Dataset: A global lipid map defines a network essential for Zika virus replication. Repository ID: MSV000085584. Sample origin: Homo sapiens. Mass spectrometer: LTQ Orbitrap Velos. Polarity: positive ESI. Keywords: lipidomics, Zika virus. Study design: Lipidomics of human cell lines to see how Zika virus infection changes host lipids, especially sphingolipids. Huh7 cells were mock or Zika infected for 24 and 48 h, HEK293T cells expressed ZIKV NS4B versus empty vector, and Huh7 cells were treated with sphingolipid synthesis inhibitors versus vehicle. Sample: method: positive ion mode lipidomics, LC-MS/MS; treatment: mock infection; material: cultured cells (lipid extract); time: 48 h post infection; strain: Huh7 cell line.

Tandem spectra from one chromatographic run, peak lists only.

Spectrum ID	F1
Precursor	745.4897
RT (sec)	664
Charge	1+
- (103.923, 33)
- (107.015, 33)
- (128.954, 98)
- (145.999, 32)
- (163.112, 80)
- (184.073, 558)
- (185.075, 41)
- (219.174, 1000)
- (251.987, 30)
- (301.366, 30)
- (309.169, 38)
- (329.239, 31)
- (357.149, 46)
- (663.449, 51)
- (682.337, 31)
- (708.396, 30)

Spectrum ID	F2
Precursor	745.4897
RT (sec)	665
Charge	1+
- (184.084, 34)
- (203.151, 40)
- (219.131, 1000)
- (438.998, 21)
- (504.225, 14)
- (616.362, 16)
- (660.221, 18)
- (661.104, 18)
- (663.248, 48)
- (664.178, 21)
- (671.779, 31)
- (672.430, 74)
- (685.271, 19)
- (687.425, 29)
- (726.046, 14)
- (727.148, 53)
- (727.894, 72)
- (728.513, 262)

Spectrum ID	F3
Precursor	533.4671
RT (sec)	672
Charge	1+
- (144.935, 375)
- (226.937, 150)
- (263.090, 217)
- (311.115, 147)
- (369.348, 151)
- (393.435, 118)
- (447.199, 166)
- (448.318, 1000)
- (449.362, 121)
- (466.183, 348)
- (471.110, 177)
- (473.323, 345)
- (475.132, 716)
- (476.228, 112)
- (488.186, 142)
- (514.983, 152)
- (515.706, 730)
- (524.924, 197)

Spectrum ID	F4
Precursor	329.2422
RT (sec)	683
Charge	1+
- (79.072, 65)
- (102.997, 67)
- (128.998, 100)
- (187.102, 85)
- (221.136, 70)
- (239.167, 76)
- (243.928, 75)
- (244.976, 152)
- (247.091, 279)
- (250.956, 360)
- (253.093, 1000)
- (258.227, 80)
- (269.206, 154)
- (270.093, 166)
- (271.212, 179)
- (272.322, 145)
- (311.255, 854)
- (312.163, 98)

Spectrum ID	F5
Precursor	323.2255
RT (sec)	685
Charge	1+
- (125.139, 160)
- (151.185, 82)
- (168.199, 247)
- (183.159, 106)
- (189.076, 160)
- (205.099, 103)
- (211.080, 127)
- (237.138, 191)
- (238.866, 101)
- (261.150, 122)
- (263.127, 280)
- (264.181, 232)
- (265.095, 189)
- (266.132, 338)
- (277.162, 142)
- (291.267, 87)
- (305.342, 1000)
- (306.336, 222)

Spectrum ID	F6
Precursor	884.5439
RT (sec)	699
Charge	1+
- (618.203, 269)
- (624.697, 296)
- (657.220, 256)
- (666.381, 490)
- (764.575, 440)
- (797.677, 440)
- (799.449, 800)
- (800.348, 461)
- (802.186, 713)
- (803.217, 538)
- (824.543, 474)
- (826.379, 375)
- (827.384, 258)
- (840.485, 353)
- (852.728, 347)
- (854.376, 479)
- (865.526, 285)
- (866.655, 1000)

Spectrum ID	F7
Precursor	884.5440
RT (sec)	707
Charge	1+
- (227.213, 412)
- (287.007, 357)
- (526.388, 489)
- (621.646, 731)
- (739.568, 473)
- (797.663, 556)
- (798.994, 869)
- (802.174, 477)
- (803.202, 493)
- (822.825, 382)
- (824.299, 391)
- (825.423, 975)
- (840.279, 535)
- (841.343, 387)
- (852.602, 928)
- (854.579, 1000)
- (865.630, 502)
- (866.679, 509)

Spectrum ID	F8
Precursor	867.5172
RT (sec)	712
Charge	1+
- (293.249, 85)
- (311.199, 96)
- (385.223, 1000)
- (387.356, 61)
- (481.259, 70)
- (483.329, 93)
- (505.249, 79)
- (506.329, 121)
- (507.283, 82)
- (695.575, 219)
- (713.820, 72)
- (775.581, 105)
- (782.901, 78)
- (785.315, 123)
- (807.413, 102)
- (823.049, 76)
- (849.633, 687)
- (850.618, 77)

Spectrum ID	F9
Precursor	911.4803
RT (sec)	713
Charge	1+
- (509.224, 1000)
- (510.220, 127)
- (826.367, 12)
- (837.554, 20)
- (893.463, 31)

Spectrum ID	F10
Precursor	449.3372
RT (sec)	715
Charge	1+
- (85.099, 107)
- (128.890, 224)
- (289.248, 95)
- (291.340, 131)
- (360.171, 103)
- (363.364, 122)
- (365.137, 311)
- (366.976, 187)
- (381.034, 369)
- (389.260, 310)
- (391.076, 294)
- (391.989, 107)
- (393.295, 114)
- (406.298, 127)
- (407.338, 102)
- (413.248, 145)
- (431.417, 1000)
- (449.341, 546)

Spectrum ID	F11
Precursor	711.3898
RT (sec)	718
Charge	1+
- (505.310, 27)
- (587.573, 61)
- (612.928, 32)
- (613.684, 45)
- (626.213, 72)
- (627.312, 71)
- (628.990, 77)
- (630.236, 33)
- (643.196, 37)
- (651.273, 29)
- (652.587, 71)
- (653.425, 1000)
- (667.027, 60)
- (667.918, 36)
- (681.033, 27)
- (692.649, 29)
- (693.522, 62)
- (694.379, 54)

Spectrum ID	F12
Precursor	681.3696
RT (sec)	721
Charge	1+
- (343.267, 26)
- (371.276, 30)
- (387.172, 38)
- (461.227, 51)
- (557.604, 62)
- (589.400, 22)
- (596.272, 90)
- (599.243, 83)
- (604.862, 42)
- (621.356, 219)
- (622.368, 1000)
- (623.216, 39)
- (625.421, 64)
- (639.468, 58)
- (646.732, 22)
- (651.125, 39)
- (663.807, 66)
- (673.549, 41)

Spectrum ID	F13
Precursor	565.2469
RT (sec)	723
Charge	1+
- (159.033, 11)
- (215.133, 40)
- (241.177, 37)
- (243.183, 14)
- (271.199, 102)
- (279.096, 60)
- (335.156, 169)
- (377.132, 11)
- (453.106, 68)
- (509.182, 1000)

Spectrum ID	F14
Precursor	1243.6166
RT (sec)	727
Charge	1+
- (509.222, 21)
- (510.239, 36)
- (565.376, 19)
- (566.366, 25)
- (621.352, 593)
- (622.300, 1000)
- (623.312, 575)
- (623.988, 14)
- (1221.967, 10)

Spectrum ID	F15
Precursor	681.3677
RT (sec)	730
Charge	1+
- (373.115, 63)
- (431.261, 56)
- (454.949, 135)
- (535.517, 14)
- (565.301, 21)
- (583.545, 35)
- (596.776, 12)
- (621.449, 545)
- (622.462, 1000)
- (623.180, 21)
- (623.977, 43)
- (625.415, 151)
- (639.602, 192)
- (663.547, 25)

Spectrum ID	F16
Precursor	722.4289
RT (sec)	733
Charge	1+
- (184.049, 346)
- (379.343, 122)
- (621.335, 789)
- (637.298, 184)
- (640.382, 146)
- (646.934, 100)
- (659.496, 325)
- (663.360, 183)
- (664.325, 177)
- (665.519, 188)
- (666.703, 151)
- (675.412, 102)
- (676.105, 120)
- (678.102, 104)
- (681.287, 113)
- (703.345, 109)
- (705.413, 1000)
- (712.563, 297)

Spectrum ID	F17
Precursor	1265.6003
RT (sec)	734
- (643.298, 617)
- (644.294, 1000)
- (645.284, 581)

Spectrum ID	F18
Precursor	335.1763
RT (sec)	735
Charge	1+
- (158.827, 27)
- (193.063, 40)
- (197.245, 32)
- (205.029, 66)
- (213.234, 79)
- (215.201, 62)
- (222.988, 287)
- (243.146, 592)
- (249.105, 40)
- (255.069, 33)
- (271.143, 390)
- (277.226, 88)
- (279.090, 1000)
- (281.140, 74)
- (283.171, 33)
- (295.173, 25)
- (305.249, 39)
- (317.325, 39)

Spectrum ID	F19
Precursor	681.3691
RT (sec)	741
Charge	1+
- (262.232, 1000)
- (263.182, 264)
- (500.441, 895)
- (501.509, 641)
- (502.489, 151)
- (518.494, 291)
- (519.455, 226)
- (525.538, 113)
- (538.176, 127)
- (596.192, 390)
- (599.774, 164)
- (621.146, 250)
- (622.206, 330)
- (623.334, 327)
- (624.055, 120)
- (636.858, 143)
- (638.433, 152)
- (663.484, 264)

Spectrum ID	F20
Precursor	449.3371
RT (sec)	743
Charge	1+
- (142.005, 485)
- (272.259, 181)
- (290.190, 430)
- (291.168, 272)
- (309.163, 351)
- (364.096, 418)
- (365.137, 553)
- (366.995, 481)
- (389.108, 548)
- (389.969, 253)
- (391.222, 782)
- (392.324, 253)
- (408.069, 268)
- (413.397, 689)
- (431.142, 1000)
- (431.960, 823)
- (433.125, 212)
- (438.753, 184)

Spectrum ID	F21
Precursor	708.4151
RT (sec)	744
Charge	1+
- (184.043, 220)
- (548.688, 304)
- (549.569, 266)
- (592.497, 226)
- (615.657, 158)
- (621.252, 674)
- (622.386, 169)
- (623.113, 1000)
- (623.984, 708)
- (626.096, 522)
- (627.175, 671)
- (648.094, 187)
- (649.011, 315)
- (650.495, 188)
- (664.162, 238)
- (665.096, 243)
- (690.745, 242)
- (691.430, 360)

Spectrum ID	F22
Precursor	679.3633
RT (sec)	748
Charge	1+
- (324.283, 160)
- (335.110, 136)
- (373.962, 132)
- (469.389, 156)
- (473.387, 108)
- (536.436, 108)
- (543.278, 136)
- (545.283, 123)
- (561.318, 119)
- (578.682, 132)
- (594.127, 220)
- (597.096, 486)
- (617.374, 103)
- (618.492, 143)
- (619.354, 303)
- (621.360, 729)
- (661.818, 555)
- (662.505, 1000)

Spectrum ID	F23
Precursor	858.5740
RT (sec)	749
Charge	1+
- (184.073, 311)
- (242.907, 70)
- (339.076, 77)
- (384.115, 82)
- (455.187, 221)
- (456.193, 154)
- (496.386, 74)
- (501.917, 79)
- (503.192, 193)
- (504.191, 301)
- (546.110, 89)
- (558.104, 73)
- (558.485, 90)
- (563.385, 65)
- (587.904, 67)
- (683.340, 65)
- (720.538, 1000)
- (788.541, 77)

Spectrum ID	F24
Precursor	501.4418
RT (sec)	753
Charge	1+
- (263.287, 500)
- (293.255, 211)
- (337.210, 204)
- (343.306, 435)
- (344.348, 260)
- (382.304, 220)
- (416.151, 1000)
- (417.006, 351)
- (419.018, 772)
- (427.159, 306)
- (441.209, 352)
- (442.655, 706)
- (443.430, 512)
- (444.355, 374)
- (445.311, 731)
- (449.501, 349)
- (465.334, 497)
- (483.344, 902)

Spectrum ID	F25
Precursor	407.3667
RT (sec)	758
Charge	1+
- (159.083, 332)
- (177.130, 396)
- (187.115, 496)
- (191.118, 320)
- (201.116, 387)
- (213.127, 426)
- (215.120, 426)
- (217.146, 388)
- (227.138, 1000)
- (229.140, 491)
- (231.157, 283)
- (255.169, 343)
- (257.189, 571)
- (269.192, 522)
- (283.193, 725)
- (297.189, 411)
- (311.242, 278)
- (351.270, 269)

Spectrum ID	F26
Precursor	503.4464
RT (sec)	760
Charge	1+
- (177.062, 161)
- (264.178, 336)
- (281.133, 314)
- (349.348, 148)
- (358.005, 153)
- (385.169, 174)
- (386.894, 151)
- (397.841, 200)
- (415.126, 333)
- (417.963, 183)
- (418.914, 244)
- (420.914, 874)
- (445.179, 720)
- (447.416, 180)
- (458.681, 235)
- (480.357, 326)
- (485.172, 1000)
- (486.289, 580)

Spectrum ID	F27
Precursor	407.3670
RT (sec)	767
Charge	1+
- (159.074, 356)
- (173.072, 239)
- (177.085, 318)
- (187.072, 434)
- (189.132, 254)
- (191.107, 260)
- (201.125, 346)
- (213.100, 389)
- (215.147, 312)
- (217.223, 291)
- (227.128, 1000)
- (229.157, 470)
- (255.152, 293)
- (257.172, 506)
- (269.145, 383)
- (271.220, 255)
- (283.181, 609)
- (297.202, 346)

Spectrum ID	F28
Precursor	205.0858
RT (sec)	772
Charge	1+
- (141.057, 254)
- (149.133, 266)
- (162.127, 525)
- (164.920, 1000)
- (165.084, 252)
- (178.961, 525)

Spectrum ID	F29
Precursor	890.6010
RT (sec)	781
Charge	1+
- (93.012, 89)
- (155.180, 112)
- (176.992, 136)
- (181.084, 102)
- (461.221, 134)
- (487.218, 563)
- (488.223, 366)
- (505.229, 423)
- (506.233, 305)
- (509.204, 1000)
- (510.206, 592)
- (527.212, 362)
- (528.218, 247)
- (529.245, 114)
- (570.089, 112)
- (629.044, 101)
- (830.760, 109)

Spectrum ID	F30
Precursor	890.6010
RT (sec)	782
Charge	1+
- (487.229, 448)
- (488.348, 388)
- (489.307, 143)
- (505.244, 693)
- (507.322, 312)
- (509.197, 887)
- (510.154, 1000)
- (511.200, 267)
- (527.222, 122)
- (803.519, 124)
- (805.794, 97)
- (816.384, 143)
- (817.362, 94)
- (830.287, 96)
- (831.547, 125)
- (832.798, 120)
- (872.248, 126)
- (873.423, 336)

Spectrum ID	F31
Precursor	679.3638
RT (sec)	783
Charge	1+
- (184.147, 627)
- (185.145, 104)
- (255.189, 80)
- (318.910, 80)
- (341.296, 77)
- (539.400, 71)
- (577.258, 80)
- (579.704, 102)
- (589.669, 88)
- (594.450, 303)
- (595.136, 108)
- (597.218, 377)
- (601.630, 69)
- (611.224, 79)
- (617.606, 117)
- (621.549, 103)
- (661.503, 626)
- (662.529, 1000)

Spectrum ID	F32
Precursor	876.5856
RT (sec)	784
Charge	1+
- (287.060, 832)
- (509.332, 956)
- (658.259, 1000)
- (712.616, 332)
- (738.718, 373)
- (789.494, 641)
- (791.348, 370)
- (792.068, 567)
- (794.460, 984)
- (814.438, 349)
- (816.215, 748)
- (817.722, 503)
- (818.714, 521)
- (826.389, 380)
- (832.885, 538)
- (840.536, 484)
- (856.678, 615)
- (866.093, 701)

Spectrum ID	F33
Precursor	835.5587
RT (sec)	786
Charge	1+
- (163.112, 74)
- (179.107, 20)
- (184.073, 25)
- (219.174, 1000)
- (235.170, 12)
- (252.061, 62)
- (262.119, 14)
- (294.107, 27)
- (308.124, 633)
- (336.192, 263)
- (364.187, 545)
- (479.830, 11)
- (748.498, 12)

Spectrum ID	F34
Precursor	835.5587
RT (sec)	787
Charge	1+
- (203.105, 31)
- (219.166, 297)
- (308.105, 232)
- (336.309, 37)
- (364.164, 778)
- (470.241, 54)
- (524.587, 63)
- (526.192, 898)
- (579.548, 30)
- (580.452, 40)
- (581.152, 60)
- (582.242, 1000)
- (685.971, 39)
- (687.291, 93)
- (688.339, 646)
- (743.389, 72)
- (744.472, 286)
- (800.572, 49)

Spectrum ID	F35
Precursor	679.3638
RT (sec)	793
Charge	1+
- (183.967, 224)
- (185.075, 72)
- (494.217, 56)
- (500.901, 55)
- (509.418, 107)
- (536.032, 75)
- (593.895, 72)
- (597.199, 193)
- (618.250, 59)
- (619.100, 103)
- (620.325, 99)
- (621.313, 182)
- (623.368, 59)
- (635.041, 113)
- (637.025, 104)
- (658.200, 160)
- (661.501, 418)
- (662.437, 1000)

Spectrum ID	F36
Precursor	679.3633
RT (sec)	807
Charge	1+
- (184.139, 110)
- (343.119, 79)
- (464.848, 71)
- (527.217, 69)
- (554.829, 109)
- (574.567, 123)
- (594.163, 285)
- (595.167, 112)
- (597.119, 271)
- (611.404, 100)
- (621.391, 236)
- (622.246, 110)
- (635.215, 106)
- (636.845, 104)
- (660.878, 177)
- (661.597, 233)
- (662.504, 1000)
- (670.743, 184)

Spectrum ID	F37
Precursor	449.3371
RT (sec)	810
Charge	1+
- (141.128, 170)
- (290.081, 512)
- (291.216, 367)
- (309.274, 175)
- (315.309, 183)
- (364.051, 469)
- (364.995, 589)
- (367.061, 398)
- (369.265, 206)
- (375.172, 150)
- (381.023, 222)
- (389.384, 277)
- (390.166, 231)
- (391.195, 1000)
- (406.013, 197)
- (431.361, 886)
- (432.275, 263)
- (433.087, 347)

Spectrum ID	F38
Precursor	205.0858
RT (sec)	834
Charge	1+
- (109.144, 61)
- (121.123, 105)
- (131.072, 23)
- (135.072, 159)
- (145.153, 82)
- (146.970, 83)
- (149.127, 1000)
- (164.171, 15)

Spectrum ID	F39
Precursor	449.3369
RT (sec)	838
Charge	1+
- (129.000, 289)
- (141.099, 405)
- (213.185, 146)
- (291.238, 341)
- (309.201, 446)
- (344.824, 133)
- (363.833, 355)
- (364.897, 375)
- (366.986, 463)
- (389.748, 188)
- (391.115, 338)
- (393.374, 194)
- (413.300, 244)
- (430.508, 133)
- (431.340, 1000)
- (432.157, 505)
- (433.117, 663)
- (440.863, 217)

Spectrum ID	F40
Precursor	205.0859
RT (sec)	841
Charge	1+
- (140.180, 213)
- (148.030, 208)
- (159.116, 234)
- (162.128, 286)
- (164.921, 1000)
- (205.090, 773)

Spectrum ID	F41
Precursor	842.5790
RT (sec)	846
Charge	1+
- (463.264, 278)
- (464.160, 379)
- (485.226, 1000)
- (486.238, 726)
- (488.335, 228)
- (540.251, 188)
- (655.116, 198)
- (657.584, 290)
- (663.563, 431)
- (702.430, 234)
- (722.516, 443)
- (757.209, 277)
- (779.703, 426)
- (782.362, 197)
- (783.618, 688)
- (784.428, 250)
- (823.892, 224)
- (824.593, 592)

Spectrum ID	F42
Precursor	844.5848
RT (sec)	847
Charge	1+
- (120.966, 46)
- (184.075, 85)
- (252.268, 106)
- (264.268, 1000)
- (282.279, 135)
- (283.019, 303)
- (451.947, 40)
- (459.250, 90)
- (460.251, 84)
- (465.252, 39)
- (465.679, 47)
- (505.226, 62)
- (506.237, 98)
- (520.511, 89)
- (562.499, 71)
- (661.480, 195)
- (732.362, 45)
- (785.472, 65)

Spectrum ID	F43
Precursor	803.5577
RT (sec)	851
- (184.073, 19)
- (219.174, 1000)
- (220.178, 776)
- (221.181, 160)

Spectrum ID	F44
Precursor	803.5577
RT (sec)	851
- (203.073, 62)
- (204.070, 50)
- (219.145, 1000)
- (220.128, 804)
- (221.120, 174)
- (505.156, 13)
- (506.112, 12)
- (560.488, 12)
- (561.225, 17)
- (562.198, 18)
- (618.307, 12)
- (674.335, 15)
- (728.609, 15)
- (729.630, 43)
- (730.405, 99)
- (784.057, 12)
- (784.701, 23)
- (786.294, 522)

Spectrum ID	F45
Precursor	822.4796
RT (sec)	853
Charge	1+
- (330.111, 18)
- (386.070, 73)
- (483.326, 11)
- (518.349, 19)
- (548.271, 92)
- (604.315, 646)
- (623.624, 16)
- (637.402, 14)
- (639.477, 17)
- (737.419, 14)
- (761.799, 14)
- (762.538, 22)
- (763.561, 89)
- (766.438, 1000)
- (786.454, 11)
- (804.592, 22)
- (813.883, 11)

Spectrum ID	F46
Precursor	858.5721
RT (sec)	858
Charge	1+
- (283.104, 120)
- (422.034, 397)
- (498.415, 150)
- (596.614, 183)
- (598.672, 344)
- (604.208, 254)
- (618.381, 115)
- (640.262, 732)
- (673.650, 1000)
- (771.567, 243)
- (773.457, 372)
- (776.386, 191)
- (798.488, 263)
- (799.585, 156)
- (800.631, 188)
- (822.550, 341)
- (840.519, 334)
- (841.423, 155)

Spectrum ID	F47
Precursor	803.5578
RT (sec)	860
- (203.126, 69)
- (204.133, 42)
- (219.126, 1000)
- (220.145, 744)
- (221.110, 170)
- (504.918, 17)
- (560.159, 15)
- (561.173, 28)
- (562.182, 31)
- (618.341, 22)
- (673.372, 13)
- (674.417, 15)
- (716.600, 24)
- (729.604, 49)
- (730.451, 98)
- (784.200, 15)
- (785.269, 61)
- (786.386, 502)

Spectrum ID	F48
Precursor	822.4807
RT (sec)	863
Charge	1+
- (184.108, 29)
- (386.226, 171)
- (460.292, 21)
- (461.268, 16)
- (483.558, 17)
- (548.354, 31)
- (604.324, 1000)
- (623.457, 42)
- (637.534, 46)
- (735.539, 44)
- (737.015, 23)
- (740.110, 22)
- (762.587, 19)
- (763.532, 85)
- (766.519, 393)
- (779.813, 18)
- (794.477, 51)
- (804.407, 24)

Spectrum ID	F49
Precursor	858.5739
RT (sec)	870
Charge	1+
- (283.034, 107)
- (505.296, 88)
- (508.257, 90)
- (596.528, 94)
- (597.539, 67)
- (598.597, 113)
- (673.564, 1000)
- (699.660, 58)
- (760.516, 58)
- (771.510, 68)
- (773.355, 82)
- (776.382, 89)
- (784.314, 93)
- (795.720, 78)
- (798.286, 126)
- (799.590, 59)
- (800.543, 85)
- (840.610, 158)

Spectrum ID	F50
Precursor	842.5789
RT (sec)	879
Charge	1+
- (437.136, 635)
- (438.265, 398)
- (463.226, 295)
- (485.274, 194)
- (511.169, 815)
- (512.245, 1000)
- (576.647, 191)
- (586.087, 261)
- (657.450, 494)
- (755.489, 388)
- (757.453, 374)
- (759.870, 237)
- (761.185, 199)
- (782.556, 861)
- (783.429, 935)
- (784.550, 934)
- (811.800, 396)
- (824.491, 592)

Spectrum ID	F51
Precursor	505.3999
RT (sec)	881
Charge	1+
- (266.297, 250)
- (329.270, 227)
- (330.359, 124)
- (335.312, 185)
- (350.401, 316)
- (351.415, 879)
- (365.132, 131)
- (392.943, 160)
- (407.273, 195)
- (408.450, 112)
- (444.718, 118)
- (447.098, 165)
- (448.297, 209)
- (449.279, 177)
- (457.324, 115)
- (487.350, 1000)
- (488.260, 625)
- (497.150, 329)

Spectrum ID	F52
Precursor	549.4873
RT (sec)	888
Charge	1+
- (121.115, 48)
- (123.059, 49)
- (135.138, 66)
- (137.065, 43)
- (209.142, 47)
- (211.200, 32)
- (219.187, 63)
- (221.126, 27)
- (237.148, 357)
- (239.167, 166)
- (265.210, 64)
- (267.253, 34)
- (293.178, 43)
- (311.289, 34)
- (313.244, 213)
- (475.422, 56)
- (531.268, 29)
- (549.482, 1000)

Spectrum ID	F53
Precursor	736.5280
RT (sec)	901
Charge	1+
- (184.030, 1000)
- (549.440, 68)
- (550.487, 101)
- (551.489, 461)

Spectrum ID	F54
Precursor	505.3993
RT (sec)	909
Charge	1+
- (152.079, 30)
- (177.136, 89)
- (244.104, 75)
- (253.214, 119)
- (283.093, 48)
- (294.342, 30)
- (343.273, 111)
- (418.294, 49)
- (421.221, 63)
- (433.704, 199)
- (448.378, 232)
- (464.378, 41)
- (487.652, 692)
- (488.951, 1000)
- (490.203, 93)
- (497.464, 96)
- (499.097, 94)

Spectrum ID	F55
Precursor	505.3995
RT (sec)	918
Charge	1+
- (110.103, 116)
- (137.104, 178)
- (165.025, 130)
- (233.228, 209)
- (239.154, 192)
- (265.258, 129)
- (312.098, 240)
- (365.413, 258)
- (391.449, 238)
- (407.341, 148)
- (417.098, 145)
- (430.835, 137)
- (446.214, 176)
- (447.319, 129)
- (455.528, 116)
- (487.496, 730)
- (488.400, 1000)
- (489.148, 319)

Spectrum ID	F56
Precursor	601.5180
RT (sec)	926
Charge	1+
- (135.028, 59)
- (147.027, 48)
- (149.156, 67)
- (163.081, 62)
- (245.191, 109)
- (247.181, 86)
- (263.169, 209)
- (265.177, 356)
- (313.274, 77)
- (314.229, 139)
- (315.212, 49)
- (319.243, 323)
- (321.246, 112)
- (339.336, 192)
- (509.484, 41)
- (527.531, 108)
- (545.538, 52)
- (601.510, 1000)

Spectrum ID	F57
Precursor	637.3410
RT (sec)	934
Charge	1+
- (225.060, 11)
- (255.062, 12)
- (281.164, 30)
- (297.126, 23)
- (311.162, 46)
- (315.162, 17)
- (319.077, 24)
- (337.213, 43)
- (353.183, 56)
- (355.289, 11)
- (367.240, 127)
- (371.204, 14)
- (375.134, 418)
- (385.241, 43)
- (417.179, 36)
- (431.200, 1000)
- (581.304, 39)
- (605.319, 15)

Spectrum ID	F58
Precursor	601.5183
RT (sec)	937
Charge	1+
- (135.047, 82)
- (149.083, 53)
- (163.207, 85)
- (175.115, 66)
- (245.212, 128)
- (247.167, 121)
- (263.192, 182)
- (265.217, 410)
- (313.232, 71)
- (314.380, 81)
- (319.242, 291)
- (321.274, 81)
- (339.264, 566)
- (345.252, 171)
- (365.286, 136)
- (527.465, 131)
- (545.598, 61)
- (601.523, 1000)

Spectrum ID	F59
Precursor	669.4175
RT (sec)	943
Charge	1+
- (171.101, 13)
- (204.172, 11)
- (210.254, 32)
- (270.321, 12)
- (308.196, 1000)
- (309.256, 526)
- (361.297, 271)
- (362.288, 365)
- (528.502, 35)
- (570.511, 15)
- (571.556, 53)
- (587.322, 16)
- (610.526, 15)
- (611.373, 83)
- (613.159, 10)
- (651.505, 275)
- (652.526, 14)
- (669.413, 104)

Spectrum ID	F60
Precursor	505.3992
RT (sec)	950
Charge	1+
- (273.852, 189)
- (282.146, 125)
- (336.297, 162)
- (366.384, 289)
- (373.348, 119)
- (417.336, 273)
- (421.342, 178)
- (441.206, 127)
- (444.225, 340)
- (447.238, 748)
- (459.288, 157)
- (461.360, 196)
- (462.453, 165)
- (487.376, 1000)
- (488.449, 447)
- (490.663, 381)
- (496.914, 368)
- (497.541, 557)
